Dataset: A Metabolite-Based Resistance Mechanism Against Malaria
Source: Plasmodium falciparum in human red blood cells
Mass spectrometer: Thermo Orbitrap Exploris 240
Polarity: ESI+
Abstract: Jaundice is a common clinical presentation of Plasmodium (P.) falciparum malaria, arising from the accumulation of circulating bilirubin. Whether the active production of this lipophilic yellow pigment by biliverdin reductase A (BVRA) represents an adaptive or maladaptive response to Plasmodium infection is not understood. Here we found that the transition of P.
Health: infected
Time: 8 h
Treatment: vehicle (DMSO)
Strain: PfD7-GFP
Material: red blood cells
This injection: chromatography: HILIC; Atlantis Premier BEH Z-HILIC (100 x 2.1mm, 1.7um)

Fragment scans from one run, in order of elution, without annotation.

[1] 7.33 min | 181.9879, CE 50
[139.124] 100 | [43.516] 74 | [68.273] 69 | [57.061] 69 | [87.654] 68 | [42.765] 63 | [57.534] 62 | [55.732] 61 | [60.743] 60 | [48.566] 57

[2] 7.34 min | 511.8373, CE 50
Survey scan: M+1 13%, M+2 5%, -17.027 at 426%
[98.209] 100 | [246.170] 98 | [88.171] 97 | [260.963] 95 | [203.913] 94 | [85.423] 93

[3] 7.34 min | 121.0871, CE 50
[74.078] 100 | [121.087] 27 | [108.946] 5 | [40.974] 5 | [95.066] 4

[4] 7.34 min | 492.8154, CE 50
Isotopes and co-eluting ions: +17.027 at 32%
[82.920] 100

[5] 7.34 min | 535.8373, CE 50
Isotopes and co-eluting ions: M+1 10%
[94.178] 100 | [235.620] 90 | [152.061] 86 | [120.319] 86 | [98.870] 84 | [225.720] 84 | [130.909] 78

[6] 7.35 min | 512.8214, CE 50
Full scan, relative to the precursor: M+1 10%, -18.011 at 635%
[259.126] 100 | [441.153] 98 | [236.851] 96

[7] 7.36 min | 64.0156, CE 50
[42.165] 100 | [55.368] 91 | [44.445] 88 | [43.779] 88 | [62.424] 87 | [50.499] 85 | [52.764] 85 | [46.170] 84 | [44.305] 84 | [48.883] 82 | [46.014] 82 | [42.833] 82 | [45.217] 81 | [52.904] 81 | [56.022] 80 | [46.366] 79 | [50.189] 77 | [41.038] 77 | [40.946] 73 | [47.011] 71

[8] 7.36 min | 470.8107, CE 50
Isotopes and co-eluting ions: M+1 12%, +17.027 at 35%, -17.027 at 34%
[382.946] 100 | [95.040] 94 | [140.307] 83 | [140.581] 76 | [53.406] 75

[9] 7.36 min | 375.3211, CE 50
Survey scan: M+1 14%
[56.717] 100 | [182.705] 92 | [153.484] 84 | [240.918] 83 | [50.278] 80

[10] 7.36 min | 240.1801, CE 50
[182.948] 100 | [154.984] 94 | [74.202] 90

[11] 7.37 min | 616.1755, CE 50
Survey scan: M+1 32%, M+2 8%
[616.175] 100 | [498.149] 78 | [557.164] 74 | [497.142] 57 | [483.127] 14 | [482.114] 13 | [99.962] 6

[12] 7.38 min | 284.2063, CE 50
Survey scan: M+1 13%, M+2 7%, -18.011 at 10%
[69.337] 100 | [57.475] 97 | [54.997] 92

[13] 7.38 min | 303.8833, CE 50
[91.054] 100 | [58.065] 40 | [212.237] 28 | [83.005] 5

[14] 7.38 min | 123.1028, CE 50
[76.094] 100 | [80.050] 72 | [96.044] 17 | [74.893] 14

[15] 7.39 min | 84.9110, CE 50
[84.911] 100 | [40.999] 1

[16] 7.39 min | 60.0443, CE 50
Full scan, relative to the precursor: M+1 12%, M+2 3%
[60.044] 100 | [43.018] 36 | [42.034] 2

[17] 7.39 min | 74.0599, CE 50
[46.065] 100 | [74.060] 10

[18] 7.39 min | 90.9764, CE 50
[733.976] 100 | [1180.373] 99 | [1064.936] 98 | [303.995] 92 | [1004.701] 89 | [149.920] 87 | [411.482] 85 | [298.339] 84 | [200.827] 84 | [123.855] 84 | [264.571] 84 | [319.648] 84 | [212.300] 83 | [152.010] 83 | [273.597] 83 | [175.539] 83 | [415.913] 82 | [149.114] 81 | [455.820] 81 | [356.300] 80 | [1120.292] 80 | [879.213] 79 | [998.552] 79 | [356.664] 79 | [834.292] 78 | [690.119] 78 | [215.615] 78 | [132.354] 78

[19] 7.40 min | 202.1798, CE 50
[202.180] 100 | [94.022] 97 | [64.799] 91 | [171.489] 89 | [47.619] 83

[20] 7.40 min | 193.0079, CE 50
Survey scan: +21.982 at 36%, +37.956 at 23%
[70.760] 100 | [66.551] 88 | [52.187] 87 | [58.760] 82 | [128.053] 77

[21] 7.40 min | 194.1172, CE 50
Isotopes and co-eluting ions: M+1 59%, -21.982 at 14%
[135.044] 100 | [194.117] 93 | [58.065] 44 | [107.049] 21 | [176.071] 10

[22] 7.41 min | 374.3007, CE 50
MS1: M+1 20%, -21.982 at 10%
[256.400] 100 | [80.438] 92 | [248.095] 82 | [59.074] 77

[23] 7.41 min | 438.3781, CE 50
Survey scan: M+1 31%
[89.060] 100 | [98.700] 85 | [57.371] 81 | [240.476] 78 | [62.721] 75 | [248.485] 74 | [176.493] 71

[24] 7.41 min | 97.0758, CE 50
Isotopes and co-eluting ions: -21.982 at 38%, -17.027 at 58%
[97.076] 100 | [75.262] 11

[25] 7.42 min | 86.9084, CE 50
[86.908] 100 | [45.022] 2 | [70.065] 2 | [60.962] 2 | [43.019] 2

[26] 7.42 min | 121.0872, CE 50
[74.078] 100 | [121.087] 23 | [86.727] 8 | [56.417] 7 | [58.839] 7 | [47.959] 7 | [89.243] 6

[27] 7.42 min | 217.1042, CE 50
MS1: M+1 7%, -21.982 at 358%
[217.106] 100 | [160.514] 76 | [94.454] 62 | [52.431] 60

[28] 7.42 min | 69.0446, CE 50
[69.045] 100 | [54.609] 14 | [49.811] 13 | [56.159] 11

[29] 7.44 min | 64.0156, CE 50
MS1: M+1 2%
[42.142] 100 | [57.084] 96

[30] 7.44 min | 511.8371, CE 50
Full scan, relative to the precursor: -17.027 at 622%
[258.621] 100 | [205.739] 98 | [412.117] 82 | [134.756] 77
